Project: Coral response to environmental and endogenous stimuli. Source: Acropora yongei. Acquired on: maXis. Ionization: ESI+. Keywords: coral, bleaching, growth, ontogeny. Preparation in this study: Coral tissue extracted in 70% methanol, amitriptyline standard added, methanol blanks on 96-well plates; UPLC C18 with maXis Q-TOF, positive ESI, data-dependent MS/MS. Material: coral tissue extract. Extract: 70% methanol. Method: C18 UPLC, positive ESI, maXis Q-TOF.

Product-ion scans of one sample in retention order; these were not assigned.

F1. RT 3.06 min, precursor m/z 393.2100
{100.0193, 131};{115.0870, 175};{129.1021, 243};{136.0771, 137};{150.0261, 167};{170.0542, 152};{208.0234, 154};{214.1210, 144};{218.9471, 175};{223.0891, 134};{239.0506, 131};{240.9096, 170};{246.1800, 147};{247.0645, 129};{248.1492, 142};{253.8484, 139};{266.1247, 162};{272.9499, 159};{288.1790, 137};{294.8011, 152};{358.1991, 170};{393.2098, 999}

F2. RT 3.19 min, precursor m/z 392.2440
{113.0698, 178};{166.0836, 169};{173.8932, 161};{183.1189, 166};{202.0564, 183};{242.1592, 183};{249.9224, 194};{254.1592, 169};{272.1713, 175};{289.1867, 172};{298.1884, 191};{298.6956, 211};{306.1850, 175};{306.6877, 194};{310.1818, 166};{323.1426, 166};{326.7048, 258};{327.2067, 178};{343.7238, 358};{344.2324, 166};{352.9379, 172};{392.2409, 999}

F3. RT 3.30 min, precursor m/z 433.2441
{120.0799, 794};{129.0972, 258};{130.0447, 168};{169.1331, 999};{170.1375, 300};{177.0198, 203};{188.1087, 168};{189.1216, 228};{197.1288, 871};{198.1324, 198};{199.1309, 293};{199.9518, 163};{207.1234, 158};{211.1381, 165};{217.1363, 476};{218.1366, 190};{245.1296, 233};{246.1304, 158};{286.1755, 358};{287.1825, 310};{325.8676, 168};{342.2197, 195}

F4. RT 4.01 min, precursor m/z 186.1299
{99.9657, 152};{100.9571, 239};{101.9489, 999};{103.9504, 171};{107.0307, 181};{116.9721, 676};{118.9651, 284};{121.9677, 226};{125.9895, 213};{126.9643, 310};{128.9611, 162};{129.0638, 171};{131.9375, 155};{134.9394, 200};{141.9524, 168};{143.9631, 142};{148.9726, 188};{149.1184, 346};{158.9701, 204};{161.9650, 139};{162.9139, 149};{180.9201, 200}

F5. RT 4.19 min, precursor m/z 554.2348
{123.1130, 77};{125.0951, 68};{135.1222, 69};{137.0595, 98};{151.1322, 78};{203.1723, 68};{223.0949, 74};{231.1717, 99};{242.0444, 69};{249.1851, 95};{277.1016, 94};{277.1798, 999};{278.1807, 203};{285.9467, 82};{296.1967, 73};{346.9365, 73};{351.2187, 411};{377.3987, 76};{381.8501, 81};{432.8400, 87};{443.8941, 87};{445.4762, 72}

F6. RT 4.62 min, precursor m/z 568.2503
{135.1155, 164};{137.1355, 129};{173.0257, 180};{181.0459, 149};{203.1776, 137};{241.1570, 127};{249.1848, 315};{277.1793, 999};{278.1778, 350};{285.1266, 127};{291.1124, 125};{295.1864, 131};{351.1421, 125};{351.2140, 422};{352.2215, 192};{356.7996, 133};{383.2361, 168};{384.2436, 151};{407.8883, 125};{413.8950, 135};{417.3314, 131};{438.9025, 125}

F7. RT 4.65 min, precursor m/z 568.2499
{104.0478, 73};{111.0444, 110};{123.0360, 53};{137.0588, 117};{175.1460, 72};{203.1780, 81};{211.0918, 86};{213.1662, 72};{221.1896, 99};{232.1808, 70};{242.0405, 68};{249.1840, 173};{277.1798, 999};{278.1814, 179};{279.1862, 61};{335.8474, 57};{351.2171, 556};{352.2180, 172};{364.2099, 93};{382.3488, 65};{383.2405, 137};{384.2456, 78}

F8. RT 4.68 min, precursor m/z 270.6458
{105.0697, 517};{107.0846, 999};{147.1155, 448};{158.1157, 337};{163.0840, 303};{181.0782, 307};{183.0977, 324};{194.0859, 572};{204.1258, 546};{209.0872, 303};{222.1318, 346};{231.1396, 299};{233.1311, 435};{235.1233, 799};{244.1310, 538};{255.1728, 363}

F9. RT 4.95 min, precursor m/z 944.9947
{110.0681, 904};{129.0976, 714};{135.0529, 872};{184.0627, 888};{249.1176, 920};{276.1320, 587};{311.1745, 729};{331.1696, 618};{352.8632, 777};{420.2308, 777};{427.2441, 793};{471.2082, 761};{513.2230, 745};{572.2776, 618};{672.7597, 650};{703.4169, 872};{796.7376, 618};{818.7448, 602};{919.8057, 935};{921.9859, 999};{941.3816, 777};{944.9987, 650}

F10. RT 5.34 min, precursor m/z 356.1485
{98.9739, 140};{131.0016, 228};{147.0311, 437};{147.1176, 124};{149.0122, 140};{156.0356, 697};{158.9952, 463};{170.9942, 147};{182.0338, 145};{191.0376, 150};{194.0959, 118};{200.0435, 128};{201.0053, 128};{219.0526, 169};{228.0571, 556};{275.1214, 999};{279.0385, 173};{293.0545, 565};{311.0649, 240};{313.1476, 299};{321.0477, 157};{356.1501, 274}

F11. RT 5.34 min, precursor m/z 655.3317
{98.0309, 229};{105.0689, 421};{107.0820, 332};{117.0552, 304};{117.0702, 400};{121.1025, 315};{129.0547, 824};{131.0827, 424};{145.0507, 397};{161.0265, 233};{161.1332, 517};{173.1333, 322};{183.0660, 222};{187.1071, 421};{211.1446, 240};{239.1766, 284};{249.1709, 233};{255.2389, 236};{331.2245, 999};{332.2335, 387};{476.2741, 263};{493.2857, 304}

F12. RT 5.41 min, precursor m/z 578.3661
{104.1074, 921};{132.1007, 142};{133.1084, 142};{137.0588, 138};{178.1037, 118};{179.1098, 130};{184.0753, 226};{236.1306, 144};{283.1040, 116};{377.1986, 142};{381.0814, 128};{385.3278, 124};{397.2317, 146};{429.3824, 132};{440.5095, 136};{480.2809, 128};{560.3549, 152};{561.3641, 206};{561.4705, 124};{562.3553, 124};{571.8167, 122};{578.3701, 999}

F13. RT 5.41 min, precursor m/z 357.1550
{131.0016, 180};{147.0315, 367};{156.0358, 910};{158.9978, 254};{170.9970, 175};{191.0406, 212};{194.0968, 390};{201.0087, 190};{203.0178, 271};{210.0457, 188};{217.0384, 180};{219.0136, 165};{219.0515, 227};{228.0569, 646};{237.0639, 279};{275.0458, 193};{275.1203, 170};{276.1292, 999};{293.0553, 419};{311.0638, 419};{315.1633, 210};{357.1601, 274}

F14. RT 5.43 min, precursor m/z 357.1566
{119.0848, 96};{147.0304, 319};{149.0133, 79};{156.0364, 999};{158.9959, 183};{161.1320, 111};{170.9986, 78};{177.0108, 78};{191.0371, 82};{203.0251, 126};{219.0494, 146};{228.0583, 548};{233.0325, 102};{237.0624, 202};{261.0296, 91};{276.1290, 800};{293.0532, 338};{294.0699, 89};{311.0651, 195};{315.1634, 179};{316.1645, 103};{357.1596, 246}

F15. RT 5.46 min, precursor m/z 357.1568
{119.0838, 292};{131.0013, 375};{135.1179, 254};{138.0227, 189};{147.0310, 326};{155.0278, 176};{156.0364, 999};{158.9977, 481};{192.0451, 212};{195.1035, 303};{208.0898, 176};{228.0582, 593};{237.0636, 308};{261.0247, 292};{266.1210, 176};{275.1240, 370};{276.1281, 652};{297.0549, 181};{311.0638, 267};{315.1674, 336};{339.1416, 176};{357.1541, 536}

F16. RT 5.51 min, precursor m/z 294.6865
{107.0902, 204};{123.0796, 201};{124.1243, 221};{125.0025, 359};{135.0774, 307};{136.0121, 218};{148.1186, 211};{149.1279, 231};{155.0152, 264};{155.0474, 195};{158.9498, 198};{167.1084, 195};{177.1678, 218};{179.1437, 518};{184.0749, 999};{184.1004, 293};{205.1554, 323};{209.0810, 201};{221.1523, 191};{223.0474, 198};{231.9561, 224};{236.9015, 198}

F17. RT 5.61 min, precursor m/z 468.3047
{125.0017, 210};{137.0633, 213};{157.0812, 173};{167.1086, 152};{179.9042, 173};{184.0741, 999};{185.0775, 210};{187.0202, 192};{195.1351, 179};{197.0804, 176};{204.0472, 148};{211.1380, 167};{251.9117, 192};{269.1331, 145};{275.9635, 173};{309.1383, 167};{342.0023, 164};{352.1123, 179};{393.2195, 204};{407.2052, 152};{409.2599, 179};{424.3246, 148}

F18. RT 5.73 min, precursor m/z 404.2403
{125.0972, 138};{141.0383, 248};{145.1016, 215};{151.1150, 169};{155.1712, 155};{155.1885, 144};{166.0552, 166};{174.9995, 226};{184.0720, 999};{202.0594, 274};{247.1580, 161};{269.2077, 138};{274.1147, 186};{284.1054, 150};{285.1092, 144};{290.1177, 198};{293.1186, 166};{303.0966, 144};{315.2313, 158};{324.0228, 150};{329.0683, 169};{333.2250, 144}

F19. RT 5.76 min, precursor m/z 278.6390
{97.0285, 159};{104.1045, 281};{107.0881, 169};{112.9925, 252};{125.0010, 257};{139.0108, 202};{146.0597, 212};{161.9495, 159};{162.9437, 311};{166.0603, 309};{170.0488, 174};{180.9562, 269};{184.0733, 999};{187.0880, 167};{191.0365, 234};{192.9611, 155};{207.0255, 284};{210.9671, 169};{211.9945, 155};{222.0231, 159};{230.9568, 167};{240.1005, 271}

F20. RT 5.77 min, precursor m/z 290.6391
{91.0545, 205};{104.1074, 521};{123.0825, 249};{124.9994, 651};{135.1156, 218};{136.9292, 303};{148.0402, 218};{162.9471, 211};{163.0561, 215};{166.0597, 320};{167.0455, 262};{171.0525, 208};{180.9564, 535};{181.0217, 365};{184.0726, 999};{185.0775, 215};{189.0235, 208};{192.0341, 218};{201.0170, 211};{222.0267, 205};{240.0959, 716};{259.0147, 218}

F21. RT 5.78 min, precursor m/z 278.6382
{93.0767, 273};{109.0268, 247};{118.0273, 439};{130.0221, 247};{131.0006, 596};{132.0244, 218};{135.1203, 218};{147.0414, 264};{148.0342, 234};{149.0141, 387};{156.0353, 999};{162.9468, 244};{184.0717, 543};{187.0162, 299};{191.0240, 361};{194.9394, 293};{203.0188, 244};{207.0246, 322};{227.0224, 264};{231.9355, 267};{240.1083, 234};{266.9277, 244}

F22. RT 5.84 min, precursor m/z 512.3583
{86.9207, 74};{104.1058, 711};{107.9674, 71};{125.0930, 70};{132.1021, 265};{135.1247, 76};{147.1181, 78};{178.1087, 131};{185.0143, 106};{221.1251, 71};{236.8833, 70};{241.2125, 85};{251.1226, 74};{259.2013, 125};{261.0200, 91};{301.1738, 81};{301.6714, 77};{308.1488, 72};{364.8932, 67};{393.6616, 72};{445.1450, 70};{512.3585, 999}

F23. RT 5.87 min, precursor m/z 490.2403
{104.1087, 219};{105.0673, 212};{153.0869, 215};{167.1087, 257};{177.0939, 219};{177.1310, 192};{184.0706, 240};{239.1801, 195};{273.0883, 195};{305.1797, 226};{319.6786, 366};{330.1747, 219};{334.1427, 243};{368.2464, 287};{373.8817, 215};{402.2928, 212};{410.2149, 215};{425.2149, 202};{452.2018, 202};{461.2224, 198};{488.3577, 999};{490.2409, 202}

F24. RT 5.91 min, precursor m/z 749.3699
{168.0643, 87};{233.1550, 91};{264.1804, 63};{302.1485, 111};{345.1524, 61};{352.1047, 70};{384.6868, 91};{389.9586, 60};{397.1796, 76};{423.3043, 55};{434.2700, 78};{461.2391, 57};{463.1944, 67};{481.8560, 54};{502.1697, 60};{512.7903, 61};{529.2567, 70};{555.8300, 84};{634.8684, 81};{641.2526, 60};{678.1544, 72};{749.3704, 999}

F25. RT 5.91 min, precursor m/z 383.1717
{110.9808, 214};{119.0836, 247};{133.1011, 208};{187.0392, 220};{201.0126, 265};{214.0658, 211};{219.0208, 244};{219.0531, 220};{221.1094, 283};{228.0551, 340};{229.0587, 196};{233.0290, 301};{237.0641, 406};{270.2540, 259};{276.9097, 196};{279.0895, 217};{293.0532, 343};{302.1453, 999};{367.1948, 214};{368.1946, 277};{374.1662, 551};{383.1714, 412}

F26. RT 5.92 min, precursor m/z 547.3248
{97.0247, 154};{98.9692, 154};{119.0923, 165};{124.9861, 157};{141.0692, 151};{153.1305, 159};{159.0015, 162};{184.0743, 999};{185.0793, 333};{203.0193, 168};{219.0119, 208};{247.0676, 174};{275.0469, 293};{293.0485, 196};{299.9386, 196};{302.1450, 165};{373.9353, 162};{384.0002, 182};{385.2843, 185};{412.3657, 157};{503.2451, 157};{513.1283, 196}

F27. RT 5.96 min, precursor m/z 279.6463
{104.1074, 172};{112.9905, 210};{119.0902, 130};{124.9991, 321};{137.0633, 149};{147.0309, 120};{149.0114, 201};{158.0355, 126};{162.9468, 201};{181.0282, 338};{184.0715, 999};{186.0825, 141};{193.0916, 126};{198.9621, 136};{210.9691, 302};{218.9148, 120};{240.0980, 384};{241.1075, 118};{250.1159, 168};{251.1195, 126};{258.0352, 138};{259.1265, 128}

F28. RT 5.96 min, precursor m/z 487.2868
{104.1080, 166};{121.0704, 131};{187.1509, 123};{188.9138, 118};{198.0454, 115};{216.0592, 112};{261.1454, 134};{284.2904, 118};{293.1805, 150};{296.9922, 118};{306.9588, 153};{309.9055, 115};{312.9254, 110};{321.0534, 182};{325.2354, 126};{329.1592, 123};{330.0010, 190};{364.1106, 129};{375.1024, 147};{388.7258, 177};{420.8146, 118};{487.2842, 999}

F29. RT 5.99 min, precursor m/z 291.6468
{104.1064, 651};{112.9908, 175};{119.0185, 186};{124.1177, 153};{125.0005, 226};{131.0815, 254};{149.0405, 214};{154.9368, 196};{162.9429, 292};{166.0610, 285};{181.0269, 440};{184.0726, 999};{192.9554, 158};{205.0519, 153};{210.9672, 272};{225.1151, 153};{228.9850, 252};{229.9874, 155};{236.0662, 153};{240.0977, 435};{253.1545, 153};{254.9881, 153}

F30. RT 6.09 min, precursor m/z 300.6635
{104.1061, 747};{121.1010, 295};{125.0062, 266};{131.0018, 290};{132.0993, 999};{133.1003, 342};{136.9282, 538};{154.9377, 380};{156.8917, 290};{162.9441, 295};{181.1610, 276};{184.0727, 376};{186.1449, 271};{193.9610, 290};{198.9679, 300};{200.1121, 271};{201.1156, 281};{224.1011, 290};{227.0662, 309};{231.0177, 276};{240.0950, 376};{252.9140, 361}

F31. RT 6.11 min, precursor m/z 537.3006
{91.0544, 188};{104.1074, 414};{132.0998, 158};{159.0654, 178};{159.1131, 178};{187.1155, 242};{228.9564, 225};{243.0893, 198};{295.0782, 165};{297.2016, 175};{313.1931, 202};{321.2068, 165};{357.8793, 178};{361.1206, 172};{387.2950, 222};{421.7133, 235};{421.7992, 172};{447.1797, 172};{451.0303, 188};{523.2082, 185};{535.2622, 165};{537.2979, 999}

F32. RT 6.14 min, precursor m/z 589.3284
{104.1084, 72};{106.0487, 68};{146.9830, 136};{184.0735, 81};{235.0549, 78};{240.0992, 85};{252.0632, 76};{295.2353, 68};{321.1673, 81};{323.2464, 78};{387.2837, 199};{405.2961, 94};{409.2688, 70};{418.2993, 73};{466.2490, 80};{523.2012, 141};{531.2482, 123};{532.3470, 72};{533.2609, 999};{534.2728, 215};{560.3079, 84};{585.3870, 79}

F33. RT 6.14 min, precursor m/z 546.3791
{97.1149, 100};{104.1086, 235};{127.0392, 114};{144.1062, 104};{149.1334, 116};{159.0026, 146};{184.0753, 421};{218.9501, 104};{236.1456, 108};{249.1773, 110};{306.1397, 114};{340.4214, 106};{353.0688, 132};{360.9199, 114};{363.2876, 173};{363.8560, 104};{376.2812, 128};{392.0363, 102};{400.7054, 110};{448.1521, 104};{544.3385, 140};{546.3767, 999}

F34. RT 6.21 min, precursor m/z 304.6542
{91.0545, 295};{104.1077, 474};{105.0674, 243};{112.9904, 617};{133.0963, 299};{136.9286, 263};{145.0973, 247};{150.9713, 247};{156.0356, 271};{167.1526, 267};{167.9847, 247};{168.1137, 362};{184.0731, 999};{198.9696, 243};{212.2386, 362};{217.0288, 259};{233.0955, 251};{234.1259, 287};{240.0995, 708};{254.9870, 334};{263.1629, 247};{274.1486, 243}

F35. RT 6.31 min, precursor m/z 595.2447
{153.0935, 102};{220.9319, 106};{237.1527, 102};{239.2413, 104};{246.9603, 158};{257.1279, 120};{264.9696, 146};{265.7968, 115};{279.1528, 102};{282.9800, 317};{300.8180, 132};{300.9988, 143};{301.9902, 174};{307.1189, 104};{322.0273, 146};{357.0193, 170};{369.2240, 104};{376.0393, 148};{387.2334, 146};{535.2264, 221};{577.2361, 150};{595.2488, 999}

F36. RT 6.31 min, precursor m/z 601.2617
{54.0048, 50};{270.9926, 51};{277.1017, 48};{277.1481, 60};{298.0905, 46};{305.2072, 47};{335.2207, 51};{337.2123, 51};{345.0290, 58};{347.8565, 56};{365.1933, 49};{373.0620, 61};{373.2543, 47};{400.8606, 54};{408.8531, 51};{418.7307, 51};{462.0642, 48};{466.9065, 60};{513.2543, 47};{521.2156, 47};{599.2366, 57};{601.2618, 999}

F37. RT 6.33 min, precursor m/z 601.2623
{104.1047, 238};{137.0145, 106};{149.1282, 99};{223.1459, 108};{283.0100, 141};{293.0546, 108};{308.0094, 99};{322.0278, 130};{325.0288, 108};{337.2019, 112};{337.6698, 134};{385.1168, 125};{393.2632, 218};{408.7813, 99};{451.6647, 134};{464.1935, 108};{467.7505, 141};{479.1998, 121};{502.3398, 108};{515.3674, 138};{535.3503, 136};{601.2609, 999}

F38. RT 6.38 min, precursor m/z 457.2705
{128.0779, 30};{145.9965, 48};{176.9929, 111};{195.0030, 31};{266.2855, 72};{267.2856, 33};{285.2581, 31};{321.1895, 31};{329.6872, 31};{399.2290, 131};{417.2384, 999};{418.2344, 58};{420.2139, 33};{426.7353, 32};{433.1961, 44};{433.2241, 33};{438.3054, 48};{443.2585, 31};{451.2226, 32}

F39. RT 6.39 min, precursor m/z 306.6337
{112.9917, 288};{119.0851, 331};{121.1015, 236};{124.9995, 429};{135.1180, 199};{136.9316, 999};{154.9458, 401};{158.0440, 236};{167.0471, 199};{175.1555, 230};{181.0257, 435};{184.0753, 515};{192.9550, 509};{210.9688, 423};{228.9783, 619};{231.1300, 208};{233.0800, 211};{240.0991, 368};{241.9800, 282};{267.1288, 205};{269.1498, 328};{285.1538, 221}

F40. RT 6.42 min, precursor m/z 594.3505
{104.1046, 221};{120.9660, 308};{146.9802, 999};{184.0708, 398};{207.9972, 808};{210.0032, 182};{214.1096, 194};{228.9505, 206};{229.1975, 182};{264.9660, 203};{284.9990, 221};{303.2360, 185};{327.2342, 188};{347.2560, 182};{387.2351, 182};{389.3053, 493};{390.3076, 206};{411.2876, 251};{509.2630, 275};{535.2861, 571};{536.2917, 266};{578.2496, 203}

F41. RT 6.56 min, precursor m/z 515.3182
{107.9669, 64};{137.1334, 69};{156.0356, 69};{178.9927, 69};{183.0384, 71};{184.0765, 67};{194.8685, 55};{217.0552, 75};{247.1306, 57};{249.1432, 57};{260.0791, 99};{266.1479, 65};{321.9851, 89};{325.1174, 76};{342.8976, 57};{363.1736, 85};{378.1385, 65};{393.1964, 76};{435.8730, 86};{436.8042, 73};{469.1420, 57};{515.3201, 999}

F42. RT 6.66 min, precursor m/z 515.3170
{107.9676, 126};{123.8299, 114};{173.0784, 112};{183.1220, 104};{184.0664, 292};{211.0921, 144};{216.9264, 104};{248.0828, 136};{249.1591, 179};{260.0280, 136};{265.1329, 114};{316.8353, 164};{329.8752, 131};{339.2813, 129};{358.3809, 112};{407.0214, 117};{421.1870, 124};{459.2379, 117};{474.9536, 129};{498.1209, 146};{513.2825, 139};{515.3241, 999}

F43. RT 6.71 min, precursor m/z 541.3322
{150.9662, 159};{162.0182, 159};{205.1889, 202};{209.1446, 235};{249.1085, 189};{314.1236, 165};{334.8889, 222};{335.4099, 235};{346.8185, 152};{368.2426, 189};{375.1951, 132};{376.1710, 152};{395.4882, 165};{396.9222, 139};{419.1956, 126};{426.1100, 112};{451.4827, 255};{480.4814, 235};{486.3008, 136};{487.2843, 179};{539.3961, 152};{541.3330, 999}

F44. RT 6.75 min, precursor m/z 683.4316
{162.8143, 109};{254.1368, 138};{264.9376, 99};{301.1301, 125};{311.1356, 140};{326.8988, 101};{335.1214, 92};{364.1518, 99};{373.2387, 99};{405.2874, 135};{408.8690, 154};{411.1700, 157};{415.2072, 104};{415.2396, 99};{419.3253, 113};{507.7818, 142};{543.7949, 121};{545.7737, 94};{546.1504, 106};{554.1932, 109};{616.3265, 133};{683.4318, 999}

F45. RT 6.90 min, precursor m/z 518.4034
{104.1057, 399};{123.1155, 125};{132.0990, 298};{149.1331, 91};{157.0539, 101};{171.1097, 91};{193.0862, 99};{207.1435, 91};{219.0652, 129};{250.9684, 103};{252.9206, 119};{253.1485, 89};{255.1155, 89};{297.0028, 107};{338.1967, 125};{350.0952, 103};{378.9321, 133};{427.2694, 133};{451.1743, 103};{499.9119, 103};{515.3448, 113};{518.4034, 999}

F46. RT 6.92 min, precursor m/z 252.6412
{95.0841, 77};{99.9875, 91};{118.9196, 607};{122.9100, 137};{136.9308, 999};{145.1019, 82};{149.0600, 89};{154.9404, 633};{172.9514, 261};{174.9476, 110};{175.9563, 304};{176.9635, 238};{177.0541, 73};{189.1636, 73};{192.9522, 116};{193.9653, 81};{198.9637, 74};{208.1183, 72};{211.1409, 72};{228.9788, 88};{233.0032, 114};{250.9934, 112}

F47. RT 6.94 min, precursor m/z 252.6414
{99.0128, 131};{110.9719, 122};{112.0374, 140};{115.0529, 160};{118.9194, 320};{131.0906, 122};{136.0679, 102};{136.9310, 999};{137.1239, 104};{140.0712, 111};{154.9412, 597};{155.9682, 122};{159.9451, 107};{175.9587, 122};{186.9549, 149};{194.9738, 104};{205.1545, 111};{210.9688, 249};{222.9347, 111};{229.9841, 107};{231.1508, 120};{231.9822, 109}

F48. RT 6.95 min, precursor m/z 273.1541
{99.9828, 143};{103.9807, 133};{104.1071, 124};{104.9897, 120};{112.9908, 141};{118.9212, 215};{135.8358, 101};{136.9304, 999};{154.9420, 856};{167.0186, 116};{180.9630, 114};{184.0720, 120};{192.9146, 130};{192.9577, 208};{194.9668, 181};{198.9794, 139};{210.9635, 168};{211.9774, 145};{220.0971, 124};{226.0118, 120};{228.9776, 107};{252.0317, 114}

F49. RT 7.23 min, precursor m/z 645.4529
{104.1065, 591};{158.9603, 306};{193.1224, 224};{198.1074, 290};{239.0850, 234};{281.1454, 270};{291.1808, 280};{309.1668, 270};{317.1647, 275};{339.8672, 270};{375.2727, 280};{378.2587, 234};{404.8761, 260};{431.8440, 245};{447.8414, 275};{449.3208, 275};{451.0098, 331};{491.4540, 250};{505.8479, 234};{585.3594, 270};{643.5188, 245};{645.4500, 999}

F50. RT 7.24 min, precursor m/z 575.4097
{105.0654, 82};{122.1085, 86};{123.1222, 91};{137.0565, 80};{181.0890, 120};{203.1758, 77};{243.9561, 89};{265.1069, 77};{308.9884, 78};{335.2572, 78};{375.2495, 102};{390.3092, 98};{393.3390, 96};{403.2839, 78};{414.1467, 105};{426.0653, 80};{505.3064, 96};{510.7924, 93};{517.3893, 89};{572.3694, 102};{573.3228, 93};{575.4119, 999}

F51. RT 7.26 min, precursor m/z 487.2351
{158.9729, 61};{178.0251, 59};{179.0249, 84};{199.1312, 97};{209.0759, 63};{258.8517, 85};{260.1019, 81};{293.9655, 65};{304.1869, 75};{325.0819, 80};{328.0561, 82};{341.1057, 67};{345.2458, 85};{347.1528, 65};{367.1943, 999};{368.1952, 520};{370.4081, 61};{385.2050, 132};{446.3478, 71};{446.9156, 59};{471.3186, 111};{472.3135, 81}

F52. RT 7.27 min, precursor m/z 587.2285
{120.0131, 112};{222.1189, 93};{301.2126, 97};{301.9003, 95};{317.1188, 104};{377.2301, 106};{392.8773, 119};{397.4346, 119};{446.9535, 146};{477.7075, 99};{483.2276, 152};{497.1488, 112};{512.2100, 112};{517.2404, 99};{527.2029, 199};{528.2224, 112};{531.2747, 95};{543.2407, 181};{543.3098, 108};{544.2466, 251};{571.3418, 141};{587.2325, 999}

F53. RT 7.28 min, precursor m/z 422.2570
{91.0525, 93};{131.0007, 93};{153.0567, 96};{166.0812, 90};{175.0918, 83};{183.0786, 94};{184.0994, 175};{193.0889, 102};{220.7857, 83};{221.1196, 315};{282.8896, 84};{283.9282, 94};{291.2346, 86};{295.1482, 80};{305.1345, 90};{309.1839, 81};{328.0770, 84};{353.2050, 103};{367.1951, 135};{385.2676, 213};{403.2815, 999};{404.2833, 122}

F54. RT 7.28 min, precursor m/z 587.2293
{107.9653, 158};{173.0205, 138};{183.0759, 183};{184.0682, 163};{210.0810, 106};{231.1055, 116};{285.0627, 123};{301.1463, 116};{312.3343, 111};{425.2681, 136};{438.8608, 111};{482.2123, 113};{487.3764, 180};{512.2230, 158};{515.1423, 128};{527.2140, 143};{527.2445, 141};{538.7906, 128};{539.1879, 163};{543.2570, 170};{560.2212, 131};{587.2280, 999}

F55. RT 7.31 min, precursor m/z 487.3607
{122.9786, 127};{123.1177, 102};{161.1404, 108};{169.0955, 104};{175.1475, 104};{177.1655, 92};{213.0917, 135};{234.9974, 92};{259.1331, 90};{264.1386, 123};{297.0130, 115};{353.2209, 131};{359.1644, 100};{367.1942, 962};{368.1990, 183};{385.1977, 92};{403.2738, 160};{409.2160, 92};{444.9019, 110};{445.2819, 111};{468.4171, 94};{487.3589, 999}

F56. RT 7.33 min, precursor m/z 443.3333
{107.9676, 120};{158.9703, 177};{181.0836, 112};{186.9280, 88};{195.9926, 110};{199.9829, 90};{216.0215, 158};{235.1441, 105};{263.1404, 120};{273.0032, 129};{311.3051, 96};{329.1057, 120};{331.8991, 107};{342.2274, 81};{344.1815, 94};{358.2037, 99};{367.1898, 136};{385.1757, 81};{395.2790, 88};{396.0905, 110};{441.2372, 99};{443.3349, 999}

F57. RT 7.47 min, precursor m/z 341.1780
{97.9658, 168};{104.9994, 109};{110.9706, 191};{119.0161, 163};{131.0848, 175};{137.0266, 161};{141.0218, 121};{148.0119, 126};{153.0184, 143};{157.0248, 103};{166.0266, 109};{183.0334, 204};{189.0444, 134};{192.0473, 114};{193.0513, 234};{205.0481, 135};{224.0691, 154};{233.0799, 171};{238.0851, 125};{241.0767, 252};{251.0969, 131};{341.1783, 999}

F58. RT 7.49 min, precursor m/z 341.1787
{97.9666, 121};{105.0000, 99};{110.9738, 226};{119.0877, 86};{129.9942, 121};{131.0833, 117};{167.0361, 121};{183.0339, 208};{184.0407, 240};{185.0447, 91};{193.0495, 96};{201.0433, 107};{205.0497, 95};{206.0594, 142};{210.0501, 91};{216.0632, 86};{223.0623, 159};{229.0732, 88};{233.0791, 149};{238.0571, 86};{249.0793, 166};{341.1765, 999}

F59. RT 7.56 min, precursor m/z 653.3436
{248.1481, 76};{316.2220, 76};{337.2162, 94};{374.2279, 76};{531.3156, 210};{549.3387, 111};{554.3344, 111};{557.3029, 89};{558.3079, 125};{573.3185, 125};{575.3133, 302};{576.3245, 107};{577.3113, 87};{591.3455, 77};{592.3481, 172};{593.3231, 135};{594.3309, 119};{609.3619, 141};{610.3485, 106};{635.3324, 206};{636.3284, 149};{653.3459, 999}

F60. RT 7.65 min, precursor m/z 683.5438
{107.8456, 79};{139.0723, 79};{165.1083, 100};{184.0745, 102};{227.7749, 98};{325.1535, 109};{349.1728, 84};{353.1949, 93};{353.2650, 999};{354.2725, 400};{355.2228, 365};{356.2226, 93};{368.2356, 91};{378.3207, 89};{379.1883, 120};{416.8972, 84};{423.3094, 79};{428.1795, 95};{461.1505, 79};{469.4873, 82};{487.2235, 109};{681.3938, 104}
